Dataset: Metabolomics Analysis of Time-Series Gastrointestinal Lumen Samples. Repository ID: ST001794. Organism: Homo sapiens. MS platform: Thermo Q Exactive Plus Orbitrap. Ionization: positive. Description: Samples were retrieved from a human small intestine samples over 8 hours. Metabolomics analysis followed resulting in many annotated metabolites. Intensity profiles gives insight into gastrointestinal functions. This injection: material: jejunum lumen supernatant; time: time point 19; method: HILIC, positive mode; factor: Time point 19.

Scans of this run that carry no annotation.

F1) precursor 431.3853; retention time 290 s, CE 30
67.055 = 761; 81.070 = 981; 83.086 = 702; 95.086 = 999; 100.005 = 687; 163.149 = 611; 173.133 = 701; 236.212 = 647; 431.388 = 751

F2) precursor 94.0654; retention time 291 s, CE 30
94.065 = 999

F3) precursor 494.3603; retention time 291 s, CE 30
50.659 = 500; 65.396 = 558; 68.162 = 538; 70.178 = 536; 70.919 = 504; 105.226 = 565; 132.764 = 521; 170.709 = 642; 185.698 = 676; 494.360 = 999

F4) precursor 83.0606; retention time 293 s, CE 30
56.050 = 19; 83.061 = 999

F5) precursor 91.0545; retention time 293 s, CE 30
65.039 = 136; 91.054 = 999

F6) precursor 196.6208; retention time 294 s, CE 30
81.070 = 814; 84.045 = 999; 95.086 = 724

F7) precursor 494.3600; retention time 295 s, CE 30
109.112 = 895; 124.004 = 972; 431.100 = 999

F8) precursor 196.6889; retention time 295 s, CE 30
67.055 = 475; 81.070 = 917; 84.045 = 999; 95.086 = 880

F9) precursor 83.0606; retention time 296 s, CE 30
56.050 = 21; 83.061 = 999

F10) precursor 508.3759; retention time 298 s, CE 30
59.061 = 999

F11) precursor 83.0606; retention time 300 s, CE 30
56.050 = 24; 83.061 = 999

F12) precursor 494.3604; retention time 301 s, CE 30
197.159 = 999; 304.164 = 231; 313.347 = 181; 414.295 = 345

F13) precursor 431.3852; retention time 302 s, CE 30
54.015 = 668; 67.055 = 679; 76.040 = 749; 88.097 = 567; 93.904 = 866; 158.034 = 801; 199.874 = 999; 230.834 = 714

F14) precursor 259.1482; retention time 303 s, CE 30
50.860 = 585; 54.368 = 708; 63.906 = 771; 67.404 = 634; 152.708 = 697; 162.975 = 705; 199.254 = 999

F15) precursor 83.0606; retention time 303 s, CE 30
56.050 = 22; 83.061 = 999

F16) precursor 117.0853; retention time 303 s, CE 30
75.063 = 5; 82.014 = 5; 89.090 = 81; 107.101 = 31; 117.085 = 999

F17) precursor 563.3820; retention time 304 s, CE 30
114.066 = 999

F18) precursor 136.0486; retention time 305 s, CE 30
67.046 = 154; 136.048 = 999

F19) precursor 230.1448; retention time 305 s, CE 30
114.066 = 999; 117.085 = 982

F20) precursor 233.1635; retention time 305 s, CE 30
117.085 = 999

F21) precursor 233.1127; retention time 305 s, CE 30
117.085 = 999

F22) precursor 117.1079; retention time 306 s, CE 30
75.063 = 150; 89.090 = 999; 107.101 = 124

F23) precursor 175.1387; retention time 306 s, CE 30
59.061 = 999

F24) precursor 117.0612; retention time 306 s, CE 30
75.063 = 141; 89.090 = 999; 107.101 = 135

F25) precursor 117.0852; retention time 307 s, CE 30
75.063 = 7; 89.090 = 97; 107.101 = 9; 117.085 = 999

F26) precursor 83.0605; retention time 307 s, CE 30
56.050 = 22; 83.061 = 999

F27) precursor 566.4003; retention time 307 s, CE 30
117.085 = 999

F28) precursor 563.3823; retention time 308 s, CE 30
114.067 = 999

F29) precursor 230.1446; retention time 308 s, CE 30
114.066 = 903; 117.085 = 999

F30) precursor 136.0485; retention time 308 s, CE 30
65.927 = 192; 136.048 = 999

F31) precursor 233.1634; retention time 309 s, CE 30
117.085 = 999

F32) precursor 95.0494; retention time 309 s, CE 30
67.054 = 406; 95.050 = 999

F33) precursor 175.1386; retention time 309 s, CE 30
59.061 = 999; 79.957 = 43; 99.036 = 48; 119.962 = 44

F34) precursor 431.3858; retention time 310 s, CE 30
67.054 = 891; 75.952 = 999; 85.029 = 996; 95.085 = 988; 109.101 = 852; 138.135 = 851; 168.827 = 761; 176.875 = 781

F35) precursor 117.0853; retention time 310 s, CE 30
75.063 = 9; 89.090 = 112; 107.101 = 9; 117.085 = 999

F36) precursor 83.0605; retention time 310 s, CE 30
56.050 = 22; 83.061 = 999

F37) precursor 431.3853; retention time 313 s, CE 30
81.070 = 885; 83.085 = 802; 95.085 = 999; 116.047 = 722; 143.933 = 695; 199.207 = 807; 251.149 = 677; 293.713 = 740; 331.712 = 750; 361.918 = 805

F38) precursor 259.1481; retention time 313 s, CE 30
50.211 = 999; 61.987 = 888; 99.574 = 917; 123.483 = 920; 153.701 = 904; 169.626 = 843; 208.926 = 898

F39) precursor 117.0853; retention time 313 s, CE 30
75.063 = 7; 89.090 = 94; 107.101 = 19; 117.085 = 999

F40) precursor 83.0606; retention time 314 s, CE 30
56.050 = 18; 83.061 = 999

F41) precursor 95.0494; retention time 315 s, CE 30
67.054 = 204; 95.049 = 999

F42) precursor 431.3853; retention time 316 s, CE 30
81.070 = 999; 95.086 = 821; 220.100 = 727; 239.103 = 731; 272.225 = 665

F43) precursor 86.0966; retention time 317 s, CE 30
69.070 = 79; 86.097 = 999

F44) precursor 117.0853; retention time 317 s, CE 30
72.045 = 10; 75.063 = 13; 89.090 = 77; 107.101 = 24; 117.085 = 999

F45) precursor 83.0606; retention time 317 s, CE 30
56.050 = 22; 83.061 = 999

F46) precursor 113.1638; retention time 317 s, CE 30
70.065 = 999; 96.081 = 865

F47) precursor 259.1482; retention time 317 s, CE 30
71.377 = 873; 78.563 = 842; 81.730 = 820; 83.775 = 837; 115.255 = 999

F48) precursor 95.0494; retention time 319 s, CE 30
67.054 = 358; 95.050 = 999

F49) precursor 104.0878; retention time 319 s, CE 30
58.065 = 80; 60.081 = 999

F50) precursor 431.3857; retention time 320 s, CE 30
62.879 = 557; 79.505 = 492; 81.070 = 722; 93.070 = 541; 95.086 = 999; 148.230 = 579

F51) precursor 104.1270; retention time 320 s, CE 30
58.066 = 76; 60.081 = 999
